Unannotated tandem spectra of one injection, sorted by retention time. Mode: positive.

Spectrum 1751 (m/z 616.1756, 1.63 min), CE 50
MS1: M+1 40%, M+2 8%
{"ions": [[616.1757,100],[557.1627,75],[498.1496,60],[497.1417,38],[483.1262,12],[482.1186,5],[468.1021,4],[496.1316,3]]}

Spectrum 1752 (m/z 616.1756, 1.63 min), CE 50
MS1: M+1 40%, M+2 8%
{"ions": [[558.1655,100],[499.1525,80],[498.1453,64],[484.1289,17],[497.1396,10],[483.1224,10],[469.1066,6],[557.1620,6],[482.1144,4],[468.0982,3]]}

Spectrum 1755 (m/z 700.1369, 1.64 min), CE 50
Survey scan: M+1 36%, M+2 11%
{"ions": [[610.1448,100],[498.1557,64],[629.4841,59],[537.1068,58],[557.1666,58],[75.9254,45],[195.9016,45]]}

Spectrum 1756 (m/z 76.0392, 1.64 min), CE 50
{"ions": [[76.0394,100],[66.6074,38]]}

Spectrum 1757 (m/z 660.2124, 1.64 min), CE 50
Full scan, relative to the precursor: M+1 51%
{"ions": [[616.1791,100],[557.1652,92],[498.1512,69],[497.1447,47],[632.1771,22],[559.1403,22],[483.1232,21],[614.1589,18],[499.1231,15],[496.1335,13]]}

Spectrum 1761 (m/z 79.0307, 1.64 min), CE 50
{"ions": [[63.9977,100],[61.0106,51],[42.0338,18],[62.0184,12],[62.9900,5]]}

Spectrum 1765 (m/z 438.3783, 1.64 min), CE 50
{"ions": [[196.9248,100],[89.0596,80],[53.0519,75],[65.0144,66]]}

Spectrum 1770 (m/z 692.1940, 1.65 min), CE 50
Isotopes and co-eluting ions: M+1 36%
{"ions": [[614.1812,100],[555.1680,56],[496.1547,53],[495.1473,25],[481.1320,13],[480.1270,5],[91.9334,3],[474.4726,3]]}

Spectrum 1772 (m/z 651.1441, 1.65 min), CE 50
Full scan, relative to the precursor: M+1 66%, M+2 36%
{"ions": [[615.1703,100],[497.1435,59],[557.1642,55],[498.1499,53],[483.1252,52],[482.1182,37],[542.1392,34],[541.1273,26],[592.1273,26],[651.1461,19]]}

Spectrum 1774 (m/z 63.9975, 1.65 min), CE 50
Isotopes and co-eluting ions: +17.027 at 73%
{"ions": [[47.4744,100],[47.3503,85],[46.9951,77]]}

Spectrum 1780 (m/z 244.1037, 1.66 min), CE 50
{"ions": [[96.7896,100],[64.4848,98],[73.7029,98],[66.3122,96]]}

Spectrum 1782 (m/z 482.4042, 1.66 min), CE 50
{"ions": [[89.0600,100],[133.0864,83],[104.1082,79],[184.0745,76],[367.2403,66],[60.0363,51]]}

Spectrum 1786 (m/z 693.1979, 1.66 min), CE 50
{"ions": [[615.1840,100],[556.1671,71],[497.1539,63],[496.1549,44],[616.1772,39],[498.1476,19],[557.1629,17],[553.2188,14],[257.2534,13],[423.2960,12]]}

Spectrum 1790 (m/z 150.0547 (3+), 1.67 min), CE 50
{"ions": [[150.0549,100],[94.0651,39],[122.0600,26],[67.0542,16],[106.0651,11],[168.0656,3],[65.0388,3],[53.0384,3],[229.0536,2],[52.7721,2]]}

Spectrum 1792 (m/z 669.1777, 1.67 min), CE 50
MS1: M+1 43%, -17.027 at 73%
{"ions": [[557.1625,100],[616.1790,97],[498.1486,53],[636.8233,27],[87.1191,27],[244.9502,27],[125.1232,25],[297.2766,24]]}

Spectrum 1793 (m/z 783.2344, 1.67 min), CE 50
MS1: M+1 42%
{"ions": [[616.1763,100],[557.1627,98],[498.1502,64],[497.1419,36],[483.1269,14],[496.1366,5],[482.1245,5],[657.1921,5],[468.1029,4],[652.6778,4]]}

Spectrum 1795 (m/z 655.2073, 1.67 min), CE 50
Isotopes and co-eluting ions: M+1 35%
{"ions": [[529.7493,100],[194.3708,78]]}

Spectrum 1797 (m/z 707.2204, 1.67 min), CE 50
{"ions": [[617.1801,100],[558.1631,70],[498.1469,51],[189.0853,37],[226.8940,36],[87.8695,34],[240.8615,33],[201.0538,33]]}

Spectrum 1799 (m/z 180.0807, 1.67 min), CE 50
{"ions": [[180.0808,100],[73.0777,78],[87.0263,49],[80.0279,44]]}

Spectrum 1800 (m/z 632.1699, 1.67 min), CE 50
{"ions": [[632.1738,100],[255.8312,35],[499.1203,34],[321.0287,33],[95.9831,33],[470.1937,32],[173.9485,30],[270.3317,29],[215.2715,26]]}

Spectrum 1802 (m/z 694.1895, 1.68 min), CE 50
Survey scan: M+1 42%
{"ions": [[616.1759,100],[557.1628,63],[498.1500,50],[497.1419,34],[483.1266,11],[482.1181,4],[468.1042,3],[657.2010,3]]}

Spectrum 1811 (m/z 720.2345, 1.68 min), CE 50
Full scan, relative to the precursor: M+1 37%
{"ions": [[616.1763,100],[557.1613,83],[497.1422,48],[498.1507,40],[176.8115,16],[235.0025,15]]}

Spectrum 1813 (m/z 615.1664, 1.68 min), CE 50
{"ions": [[497.1562,100],[556.1705,95],[496.1503,71],[482.1323,18],[498.1487,16],[557.1627,14],[481.1254,14],[495.1432,13],[555.1660,8],[467.1117,6]]}

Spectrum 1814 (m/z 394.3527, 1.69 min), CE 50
{"ions": [[116.3732,100],[69.6764,97],[52.6762,97],[90.7865,85],[211.3124,83]]}

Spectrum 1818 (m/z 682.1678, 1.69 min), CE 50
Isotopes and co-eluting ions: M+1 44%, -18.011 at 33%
{"ions": [[519.1478,100],[99.5751,68],[520.6923,66],[592.1680,59],[162.6239,57]]}

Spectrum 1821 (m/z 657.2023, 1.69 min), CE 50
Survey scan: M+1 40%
{"ions": [[497.1458,100],[616.1796,89],[557.1700,83],[498.1470,72]]}

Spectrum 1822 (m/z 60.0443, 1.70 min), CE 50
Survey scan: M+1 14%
{"ions": [[60.0444,100],[43.0178,37],[42.0338,2]]}

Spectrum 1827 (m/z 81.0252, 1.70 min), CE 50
{"ions": [[65.9935,100],[63.0064,51],[42.0338,14],[64.0142,10],[64.9856,4],[48.9907,3]]}

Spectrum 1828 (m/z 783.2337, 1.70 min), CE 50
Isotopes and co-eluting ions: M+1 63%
{"ions": [[617.1789,100],[558.1667,75],[498.1458,56],[499.1515,50],[616.1790,26],[557.1620,23],[497.1413,17],[484.1302,7],[483.1183,7],[94.9009,4]]}

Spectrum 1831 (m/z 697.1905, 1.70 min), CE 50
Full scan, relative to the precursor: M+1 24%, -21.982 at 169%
{"ions": [[617.1790,100],[558.1672,76],[499.1551,66],[498.1475,58],[619.1836,37],[560.1746,35],[559.1683,21],[501.1548,21],[302.9950,20],[616.1768,19]]}

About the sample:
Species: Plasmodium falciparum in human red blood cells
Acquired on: Thermo Orbitrap Exploris 240
Material: red blood cells
Strain: PfD7-GFP
Dose: 41 µM
Health: infected
Time: 8 h
Run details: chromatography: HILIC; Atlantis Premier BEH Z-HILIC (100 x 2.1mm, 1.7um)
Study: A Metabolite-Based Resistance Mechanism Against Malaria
